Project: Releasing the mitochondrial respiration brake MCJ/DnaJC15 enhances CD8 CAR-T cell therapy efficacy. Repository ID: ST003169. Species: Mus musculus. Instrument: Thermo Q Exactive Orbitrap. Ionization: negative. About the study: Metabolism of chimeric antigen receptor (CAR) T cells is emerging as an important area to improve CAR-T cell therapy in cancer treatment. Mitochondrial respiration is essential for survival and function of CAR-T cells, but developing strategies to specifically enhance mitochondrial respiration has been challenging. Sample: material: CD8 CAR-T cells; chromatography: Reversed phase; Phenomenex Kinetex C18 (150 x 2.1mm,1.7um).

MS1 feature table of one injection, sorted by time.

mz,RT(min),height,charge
276.058,1.86,9.8e4,-
393.177,1.86,8.3e4,-
641.091,1.86,6.7e4,-
195.103,1.86,3.0e5,-
343.140,1.86,2.8e5,-
315.218,1.86,2.1e5,-
295.137,1.86,1.5e5,-
153.056,1.86,1.4e5,-
287.087,1.86,1.3e5,-
403.161,1.86,1.2e5,-
369.228,1.86,1.1e5,-
339.181,1.86,9.5e4,-
423.179,1.86,8.6e4,-
439.176,1.86,7.1e4,-
121.030,1.87,5.7e5,-
391.197,1.87,5.0e5,1
255.160,1.87,3.1e5,-
111.045,1.87,2.5e5,-
301.096,1.87,2.5e5,-
97.066,1.87,2.1e5,-
329.233,1.87,9.5e4,-
409.164,1.87,8.4e4,-
100.934,1.87,8.3e4,-
364.169,1.87,7.6e4,-
459.260,1.87,7.5e4,-
317.197,1.87,4.0e5,-
307.140,1.87,2.9e5,-
89.024,1.87,2.8e5,-
283.137,1.87,2.2e5,-
303.181,1.87,2.2e5,-
345.050,1.87,2.2e5,-
517.267,1.87,2.0e5,-
95.050,1.87,1.8e5,-
241.081,1.87,1.5e5,-
435.224,1.87,1.5e5,-
226.117,1.87,1.2e5,-
465.234,1.87,1.1e5,-
347.207,1.87,1.0e5,-
121.066,1.87,9.0e4,-
321.156,1.88,5.8e5,1
